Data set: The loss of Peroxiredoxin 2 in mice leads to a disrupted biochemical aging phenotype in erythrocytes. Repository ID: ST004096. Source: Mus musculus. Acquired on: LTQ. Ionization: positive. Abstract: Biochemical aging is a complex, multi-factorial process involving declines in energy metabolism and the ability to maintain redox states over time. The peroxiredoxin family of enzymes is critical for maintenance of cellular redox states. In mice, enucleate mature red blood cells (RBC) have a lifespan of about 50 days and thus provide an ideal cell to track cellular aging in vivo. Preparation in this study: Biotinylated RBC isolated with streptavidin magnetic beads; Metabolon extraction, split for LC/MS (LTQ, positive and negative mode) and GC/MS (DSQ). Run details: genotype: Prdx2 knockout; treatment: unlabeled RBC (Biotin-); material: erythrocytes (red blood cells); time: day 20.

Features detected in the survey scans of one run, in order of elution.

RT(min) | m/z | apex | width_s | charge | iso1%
5.34 | 734.4 | 2.0e4 | 6 | - | -
5.34 | 680.7 | 2.0e4 | 3 | - | -
5.34 | 504.3 | 1.8e4 | 3 | - | -
5.34 | 618.2 | 1.5e4 | 4 | - | -
5.35 | 383.2 | 8.5e4 | 3 | - | -
5.35 | 705.5 | 5.3e4 | 4 | 1 | 70
5.35 | 506.2 | 4.6e4 | 4 | - | -
5.35 | 758.6 | 4.1e4 | 10 | - | -
5.35 | 779.4 | 3.8e4 | 6 | 1 | 71
5.35 | 670.4 | 3.7e4 | 3 | - | -
5.35 | 798.6 | 3.7e4 | 3 | - | -
5.35 | 759.4 | 3.5e4 | 3 | - | -
5.35 | 817.4 | 3.3e4 | 5 | - | -
5.35 | 225.2 | 3.2e4 | 17 | - | -
5.35 | 493.0 | 3.2e4 | 2 | - | -
5.35 | 268.2 | 3.1e4 | 16 | - | -
5.35 | 467.4 | 2.6e4 | 4 | - | -
5.35 | 787.0 | 2.3e4 | 6 | - | -
5.35 | 226.2 | 2.2e4 | 3 | - | -
5.35 | 767.4 | 2.1e4 | 6 | - | -
5.35 | 237.2 | 2.0e4 | 9 | - | -
5.35 | 881.5 | 1.7e4 | 4 | - | -
5.35 | 886.6 | 1.4e4 | 3 | - | -
5.35 | 868.4 | 1.3e4 | 3 | - | -
5.36 | 273.2 | 6.1e4 | 6 | - | -
5.36 | 461.3 | 6.0e4 | 4 | - | -
5.36 | 203.1 | 5.7e4 | 3 | - | -
5.36 | 289.3 | 5.5e4 | 4 | - | -
5.36 | 186.1 | 5.2e4 | 4 | - | -
5.36 | 818.4 | 3.9e4 | 6 | 1 | 46
5.36 | 742.1 | 3.4e4 | 4 | - | -
5.36 | 711.7 | 3.1e4 | 5 | - | -
5.36 | 672.3 | 2.8e4 | 4 | - | -
5.36 | 840.5 | 2.3e4 | 2 | - | -
5.36 | 218.1 | 2.3e4 | 10 | - | -
5.36 | 282.2 | 2.2e4 | 15 | - | -
5.36 | 668.5 | 2.2e4 | 6 | - | -
5.36 | 844.3 | 2.1e4 | 6 | - | -
5.36 | 683.4 | 1.8e4 | 2 | - | -
5.36 | 379.3 | 7.4e4 | 3 | - | -
5.36 | 196.0 | 5.7e4 | 13 | - | -
5.36 | 791.6 | 5.7e4 | 4 | - | -
5.36 | 234.1 | 5.3e4 | 22 | - | -
5.36 | 358.2 | 5.0e4 | 4 | - | -
5.36 | 114.2 | 4.3e4 | 16 | - | -
5.36 | 716.0 | 3.4e4 | 4 | - | -
5.36 | 837.2 | 3.3e4 | 4 | - | -
5.36 | 739.8 | 3.0e4 | 3 | - | -
5.36 | 480.0 | 3.0e4 | 7 | - | -
5.36 | 737.7 | 2.6e4 | 4 | - | -
5.36 | 911.8 | 2.1e4 | 3 | - | -
5.36 | 242.2 | 2.1e4 | 5 | - | -
5.36 | 680.2 | 2.0e4 | 3 | - | -
5.36 | 545.9 | 1.9e4 | 4 | - | -
5.37 | 385.3 | 8.0e4 | 4 | - | -
5.37 | 271.2 | 6.7e4 | 2 | - | -
5.37 | 785.5 | 6.2e4 | 3 | 1 | 66
5.37 | 500.3 | 6.1e4 | 2 | 1 | 44
5.37 | 299.3 | 5.8e4 | 9 | - | -
5.37 | 241.2 | 3.8e4 | 11 | - | -
5.37 | 561.5 | 2.3e4 | 8 | - | -
5.37 | 176.1 | 1.9e4 | 3 | - | -
5.37 | 649.3 | 1.8e4 | 3 | - | -
5.37 | 233.2 | 1.6e4 | 5 | - | -
5.37 | 556.6 | 1.5e4 | 3 | - | -
5.37 | 483.4 | 1.4e4 | 3 | - | -
5.37 | 309.2 | 7.7e4 | 3 | - | -
5.37 | 750.3 | 5.7e4 | 10 | - | -
5.37 | 343.3 | 4.9e4 | 15 | - | -
5.37 | 315.2 | 4.1e4 | 8 | - | -
5.37 | 487.6 | 3.8e4 | 5 | - | -
5.37 | 690.1 | 2.7e4 | 7 | - | -
5.37 | 562.5 | 2.2e4 | 2 | - | -
5.37 | 538.5 | 1.9e4 | 4 | - | -
5.38 | 458.1 | 8.7e4 | 2 | - | -
5.38 | 438.0 | 8.6e4 | 3 | - | -
5.38 | 768.4 | 8.1e4 | 9 | - | -
5.38 | 435.3 | 7.8e4 | 2 | - | -
5.38 | 287.1 | 6.2e4 | 4 | - | -
5.38 | 465.2 | 5.3e4 | 4 | - | -
5.38 | 664.5 | 2.7e4 | 6 | - | -
5.38 | 747.7 | 2.6e4 | 2 | - | -
5.38 | 688.6 | 2.4e4 | 6 | - | -
5.38 | 497.2 | 2.3e4 | 5 | - | -
5.38 | 660.4 | 1.9e4 | 5 | - | -
5.38 | 137.1 | 1.8e4 | 7 | - | -
5.39 | 814.4 | 7.3e4 | 6 | 1 | 48
5.39 | 824.3 | 6.9e4 | 6 | - | -
5.39 | 827.8 | 5.8e4 | 2 | - | -
5.39 | 823.5 | 4.9e4 | 2 | - | -
5.39 | 803.5 | 4.8e4 | 4 | - | -
5.39 | 808.4 | 3.3e4 | 8 | - | -
5.39 | 448.2 | 3.0e4 | 7 | - | -
5.39 | 700.7 | 2.9e4 | 4 | - | -
5.39 | 537.5 | 2.6e4 | 7 | - | -
5.39 | 731.4 | 2.5e4 | 3 | - | -
5.39 | 887.8 | 2.4e4 | 8 | - | -
5.39 | 801.2 | 2.4e4 | 5 | - | -
5.39 | 252.2 | 1.9e4 | 4 | - | -
5.39 | 855.7 | 1.9e4 | 3 | - | -
5.39 | 692.6 | 1.7e4 | 5 | - | -
5.40 | 412.0 | 8.7e4 | 7 | - | -
5.40 | 269.3 | 4.8e4 | 4 | - | -
5.40 | 264.2 | 4.6e4 | 3 | - | -
5.40 | 790.3 | 4.0e4 | 3 | - | -
5.40 | 839.8 | 3.8e4 | 9 | - | -
5.40 | 393.2 | 3.6e4 | 14 | - | -
5.40 | 236.2 | 3.2e4 | 5 | - | -
5.40 | 614.5 | 2.8e4 | 4 | - | -
5.40 | 856.4 | 2.5e4 | 9 | - | -
5.40 | 496.3 | 2.5e4 | 12 | - | -
5.40 | 625.5 | 2.5e4 | 3 | - | -
5.40 | 621.9 | 1.9e4 | 6 | - | -
5.40 | 162.1 | 1.6e4 | 2 | - | -
5.40 | 800.3 | 1.4e4 | 2 | - | -
5.40 | 215.2 | 5.8e4 | 5 | - | -
5.40 | 466.1 | 5.7e4 | 2 | - | -
5.40 | 357.2 | 5.5e4 | 2 | - | -
5.40 | 769.4 | 5.5e4 | 5 | - | -
5.40 | 494.3 | 4.6e4 | 2 | - | -
5.40 | 493.4 | 4.4e4 | 4 | - | -
5.40 | 706.9 | 4.2e4 | 2 | - | -
5.40 | 209.2 | 4.1e4 | 11 | - | -
5.40 | 798.5 | 2.7e4 | 6 | - | -
5.40 | 586.2 | 2.6e4 | 5 | - | -
5.40 | 644.4 | 2.2e4 | 4 | - | -
5.40 | 619.5 | 2.0e4 | 4 | - | -
5.40 | 192.2 | 1.9e4 | 10 | - | -
5.41 | 410.2 | 9.1e4 | 8 | - | -
5.41 | 300.2 | 7.4e4 | 9 | - | -
5.41 | 436.0 | 7.4e4 | 4 | - | -
5.41 | 351.3 | 5.3e4 | 2 | - | -
5.41 | 705.1 | 3.8e4 | 3 | - | -
5.41 | 467.3 | 3.4e4 | 3 | - | -
5.41 | 672.7 | 3.4e4 | 4 | - | -
5.41 | 845.9 | 2.7e4 | 5 | 1 | 80
5.41 | 719.6 | 2.3e4 | 3 | - | -
5.41 | 153.2 | 2.2e4 | 3 | - | -
5.41 | 721.4 | 1.9e4 | 4 | - | -
5.41 | 534.3 | 7.6e4 | 2 | - | -
5.41 | 519.4 | 6.9e4 | 4 | - | -
5.41 | 488.2 | 6.5e4 | 2 | - | -
5.41 | 316.2 | 6.4e4 | 8 | - | -
5.41 | 390.4 | 5.9e4 | 9 | - | -
5.41 | 746.7 | 5.2e4 | 2 | - | -
5.41 | 696.0 | 3.9e4 | 3 | - | -
5.41 | 539.4 | 3.8e4 | 5 | - | -
5.41 | 452.2 | 3.3e4 | 12 | - | -
5.41 | 858.6 | 3.2e4 | 5 | - | -
5.41 | 866.3 | 3.1e4 | 2 | - | -
5.41 | 647.4 | 3.0e4 | 2 | - | -
5.41 | 893.9 | 2.6e4 | 3 | - | -
5.41 | 830.0 | 2.5e4 | 3 | - | -
5.41 | 832.2 | 2.2e4 | 2 | - | -
5.41 | 508.4 | 1.8e4 | 2 | - | -
5.41 | 656.3 | 1.6e4 | 2 | - | -
5.42 | 399.3 | 6.3e4 | 5 | - | -
5.42 | 317.3 | 4.7e4 | 14 | - | -
5.42 | 547.6 | 4.5e4 | 1 | - | -
5.42 | 569.4 | 3.7e4 | 1 | - | -
5.42 | 536.3 | 2.5e4 | 11 | - | -
5.42 | 873.5 | 1.8e4 | 4 | - | -
5.43 | 449.5 | 7.1e4 | 14 | - | -
5.43 | 263.3 | 4.4e4 | 2 | - | -
5.43 | 824.0 | 3.4e4 | 3 | - | -
5.43 | 834.0 | 2.6e4 | 5 | - | -
5.43 | 754.4 | 2.5e4 | 3 | - | -
5.43 | 849.4 | 2.3e4 | 6 | - | -
5.43 | 512.0 | 7.8e4 | 5 | - | -
5.43 | 285.2 | 5.3e4 | 4 | - | -
5.43 | 572.3 | 2.9e4 | 3 | - | -
5.43 | 889.3 | 2.6e4 | 9 | - | -
5.43 | 131.2 | 2.5e4 | 7 | - | -
5.43 | 797.4 | 2.1e4 | 6 | - | -
5.44 | 460.3 | 6.2e4 | 3 | - | -
5.44 | 159.2 | 3.7e4 | 5 | - | -
5.44 | 342.2 | 3.2e4 | 7 | - | -
5.44 | 759.5 | 2.5e4 | 2 | - | -
5.44 | 593.3 | 2.3e4 | 4 | - | -
5.45 | 898.5 | 5.1e4 | 3 | - | -
5.45 | 841.7 | 4.6e4 | 3 | - | -
5.45 | 778.4 | 4.6e4 | 4 | - | -
5.45 | 651.4 | 4.5e4 | 6 | - | -
5.45 | 904.0 | 4.0e4 | 8 | - | -
5.45 | 859.6 | 3.6e4 | 3 | 1 | 71
5.45 | 887.5 | 3.6e4 | 3 | - | -
5.45 | 747.2 | 3.6e4 | 3 | - | -
5.45 | 775.9 | 3.6e4 | 5 | - | -
5.45 | 540.3 | 3.5e4 | 3 | - | -
5.45 | 855.4 | 3.5e4 | 2 | - | -
5.45 | 535.3 | 3.4e4 | 5 | - | -
5.45 | 462.4 | 3.3e4 | 3 | - | -
5.45 | 744.5 | 3.1e4 | 5 | - | -
5.45 | 613.7 | 2.8e4 | 4 | - | -
5.45 | 697.4 | 2.7e4 | 3 | - | -
5.45 | 601.3 | 2.7e4 | 2 | - | -
5.45 | 903.3 | 2.5e4 | 3 | - | -
5.45 | 611.4 | 2.4e4 | 3 | - | -
5.45 | 796.5 | 2.1e4 | 5 | - | -
5.45 | 654.0 | 8.5e4 | 2 | 1 | 41
